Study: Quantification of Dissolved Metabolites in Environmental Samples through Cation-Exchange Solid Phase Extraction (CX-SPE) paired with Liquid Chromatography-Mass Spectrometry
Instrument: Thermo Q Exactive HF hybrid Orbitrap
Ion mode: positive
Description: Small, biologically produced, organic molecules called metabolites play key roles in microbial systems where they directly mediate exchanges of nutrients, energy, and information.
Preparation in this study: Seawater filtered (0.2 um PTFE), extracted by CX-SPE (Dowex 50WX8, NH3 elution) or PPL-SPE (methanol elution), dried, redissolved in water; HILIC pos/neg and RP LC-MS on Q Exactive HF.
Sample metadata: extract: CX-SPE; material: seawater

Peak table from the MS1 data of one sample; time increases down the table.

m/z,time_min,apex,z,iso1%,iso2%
148.112,4.85,2.1e4,-,-,-
135.067,4.85,1.9e4,-,-,-
209.129,4.85,1.9e4,-,-,-
146.081,4.86,4.4e4,-,-,-
163.087,4.86,3.1e4,-,-,-
371.229,4.86,2.8e4,-,-,-
269.108,4.86,2.6e4,-,-,-
95.050,4.86,2.3e4,-,-,-
192.102,4.86,1.9e4,-,-,-
316.321,4.86,1.8e4,-,-,-
177.114,4.86,1.8e4,-,-,-
185.129,4.86,1.7e4,-,-,-
89.060,4.88,2.0e4,-,-,-
410.374,4.88,1.7e4,-,-,-
234.185,4.88,1.6e4,-,-,-
308.197,4.88,1.5e4,-,-,-
240.142,4.89,2.6e4,-,-,-
207.124,4.89,2.2e4,-,-,-
126.078,4.91,3.4e4,-,-,-
410.184,4.91,1.7e4,-,-,-
179.064,4.92,2.1e4,-,-,-
225.123,4.92,1.7e4,-,-,-
122.060,4.94,3.5e4,-,-,-
298.176,4.94,2.6e4,-,-,-
91.042,4.94,2.3e4,-,-,-
252.138,4.94,2.2e4,-,-,-
140.071,4.95,1.1e5,-,-,-
274.093,4.95,1.1e5,-,-,-
272.092,4.95,3.1e4,-,-,-
281.150,4.95,2.3e4,-,-,-
700.097,4.95,2.2e4,-,-,-
217.107,4.95,2.1e4,-,-,-
121.076,4.95,1.9e4,-,-,-
530.143,4.97,1.2e5,-,-,-
484.177,4.97,7.9e4,-,-,-
316.176,4.97,2.7e4,-,-,-
123.941,4.97,2.2e4,-,-,-
381.110,4.97,2.1e4,-,-,-
251.985,4.97,2.0e4,-,-,-
280.170,4.97,2.0e4,-,-,-
345.181,4.97,1.9e4,-,-,-
141.047,4.99,1.2e5,-,-,-
404.033,4.99,1.2e5,-,-,-
615.121,4.99,6.8e4,-,-,-
489.011,4.99,5.2e4,-,-,-
244.134,4.99,4.1e4,-,-,-
421.233,4.99,2.4e4,-,-,-
323.175,4.99,2.1e4,-,-,-
132.056,4.99,2.1e4,-,-,-
370.186,4.99,1.8e4,-,-,-
188.129,4.99,1.8e4,-,-,-
620.944,4.99,1.6e4,-,-,-
358.234,5.00,3.6e4,-,-,-
487.655,5.00,3.5e4,-,-,-
680.995,5.00,3.2e4,-,-,-
277.922,5.00,2.7e4,-,-,-
246.134,5.00,2.4e4,-,-,-
479.192,5.00,2.0e4,-,-,-
224.100,5.00,1.9e4,-,-,-
382.109,5.00,1.7e4,-,-,-
336.181,5.02,7.1e4,-,-,-
678.997,5.02,6.8e4,-,-,-
192.945,5.02,5.3e4,-,-,-
148.993,5.02,3.7e4,-,-,-
178.058,5.02,3.1e4,-,-,-
391.190,5.02,2.5e4,-,-,-
208.097,5.02,2.3e4,-,-,-
198.113,5.02,2.3e4,-,-,-
109.102,5.02,2.3e4,-,-,-
420.006,5.02,2.1e4,-,-,-
261.160,5.02,2.1e4,-,-,-
452.322,5.02,2.0e4,-,-,-
371.327,5.02,2.0e4,-,-,-
256.264,5.02,1.8e4,-,-,-
520.355,5.02,1.7e4,-,-,-
135.067,5.02,1.7e4,-,-,-
318.170,5.03,3.7e4,-,-,-
297.160,5.03,3.6e4,-,-,-
151.062,5.03,3.4e4,-,-,-
394.234,5.03,3.4e4,-,-,-
209.154,5.03,3.1e4,-,-,-
279.159,5.03,3.0e4,-,-,-
227.184,5.03,2.3e4,-,-,-
369.102,5.03,2.3e4,-,-,-
741.231,5.03,2.3e4,-,-,-
329.171,5.03,1.9e4,-,-,-
273.254,5.03,1.8e4,-,-,-
304.176,5.03,1.6e4,-,-,-
397.398,5.03,1.5e4,-,-,-
335.029,5.05,3.3e4,-,-,-
302.139,5.05,2.2e4,-,-,-
134.090,5.05,2.2e4,-,-,-
173.092,5.05,1.8e4,-,-,-
536.165,5.05,1.7e4,-,-,-
97.042,5.06,3.7e4,-,-,-
108.056,5.06,2.2e4,-,-,-
189.066,5.08,2.7e4,-,-,-
299.161,5.08,2.4e4,-,-,-
281.150,5.08,2.1e4,-,-,-
410.184,5.08,1.9e4,-,-,-
150.092,5.08,1.9e4,-,-,-
398.994,5.08,1.7e4,-,-,-
242.285,5.08,1.5e4,-,-,-
135.097,5.09,1.1e5,-,-,-
181.102,5.09,6.7e4,-,-,-
154.098,5.09,4.0e4,-,-,-
313.144,5.09,2.7e4,-,-,-
179.118,5.09,2.6e4,-,-,-
216.096,5.09,2.3e4,-,-,-
101.108,5.09,2.0e4,-,-,-
82.053,5.09,1.9e4,-,-,-
102.055,5.09,1.9e4,-,-,-
165.066,5.09,1.9e4,-,-,-
104.037,5.11,7.7e4,-,-,-
404.078,5.11,6.3e4,-,-,-
170.081,5.11,4.1e4,-,-,-
178.987,5.11,2.4e4,-,-,-
117.103,5.11,2.4e4,-,-,-
172.097,5.11,2.1e4,-,-,-
289.176,5.11,1.8e4,-,-,-
550.709,5.11,1.8e4,-,-,-
61.062,5.11,1.6e4,-,-,-
136.102,5.13,2.2e4,-,-,-
106.066,5.13,1.7e4,-,-,-
227.250,5.14,2.4e4,-,-,-
149.060,5.16,2.0e4,-,-,-
67.030,5.16,1.8e4,-,-,-
108.045,5.16,1.6e4,-,-,-
245.096,5.17,1.8e4,-,-,-
151.092,5.19,3.5e4,-,-,-
251.223,5.19,1.8e4,-,-,-
173.130,5.19,1.7e4,-,-,-
294.134,5.19,1.7e4,-,-,-
152.118,5.19,1.5e4,-,-,-
126.078,5.20,3.3e4,-,-,-
127.125,5.20,3.1e4,-,-,-
506.040,5.20,2.4e4,-,-,-
140.107,5.20,2.1e4,-,-,-
141.114,5.20,1.7e4,-,-,-
105.034,5.20,1.7e4,-,-,-
226.211,5.20,1.6e4,-,-,-
261.160,5.20,1.6e4,-,-,-
128.131,5.22,1.1e5,-,-,-
139.098,5.22,2.6e4,-,-,-
421.234,5.22,2.2e4,-,-,-
185.092,5.22,2.1e4,-,-,-
252.138,5.22,1.9e4,-,-,-
493.328,5.22,1.8e4,-,-,-
131.082,5.22,1.7e4,-,-,-
134.071,5.23,2.5e4,-,-,-
227.248,5.23,2.2e4,-,-,-
289.249,5.23,1.7e4,-,-,-
240.142,5.23,1.6e4,-,-,-
82.049,5.23,1.5e4,-,-,-
123.081,5.25,2.2e4,-,-,-
139.018,5.25,1.7e4,-,-,-
281.150,5.25,1.7e4,-,-,-
110.080,5.27,1.8e4,-,-,-
177.114,5.28,2.0e4,-,-,-
172.097,5.28,1.6e4,-,-,-
164.136,5.28,1.5e4,-,-,-
422.203,5.30,1.7e4,-,-,-
244.118,5.30,1.6e4,-,-,-
218.211,5.30,1.5e4,-,-,-
257.152,5.31,8.0e4,-,-,-
383.134,5.31,2.2e4,-,-,-
340.123,5.31,2.1e4,-,-,-
117.103,5.31,2.0e4,-,-,-
121.076,5.31,2.0e4,-,-,-
115.051,5.31,1.9e4,-,-,-
283.166,5.31,1.6e4,-,-,-
194.129,5.33,2.0e4,-,-,-
381.110,5.33,1.5e4,-,-,-
202.108,5.34,2.2e4,-,-,-
416.215,5.34,1.5e4,-,-,-
505.121,5.36,2.7e4,-,-,-
172.133,5.36,2.1e4,-,-,-
148.112,5.36,1.9e4,-,-,-
185.129,5.36,1.7e4,-,-,-
163.050,5.38,8.1e4,-,-,-
67.030,5.38,1.6e4,-,-,-
187.119,5.39,4.0e4,-,-,-
255.207,5.39,2.0e4,-,-,-
680.995,5.39,1.8e4,-,-,-
173.092,5.39,1.7e4,-,-,-
198.113,5.41,2.0e4,-,-,-
137.082,5.41,1.9e4,-,-,-
141.066,5.42,8.6e4,-,-,-
224.100,5.42,3.0e4,-,-,-
98.061,5.42,2.4e4,-,-,-
209.129,5.42,2.0e4,-,-,-
410.375,5.42,1.9e4,-,-,-
308.197,5.42,1.8e4,-,-,-
717.127,5.42,1.8e4,-,-,-
180.113,5.42,1.8e4,-,-,-
140.959,5.42,1.8e4,-,-,-
168.066,5.42,1.6e4,-,-,-
128.954,5.44,1.2e5,-,-,-
245.079,5.44,2.0e4,-,-,-
246.134,5.44,1.7e4,-,-,-
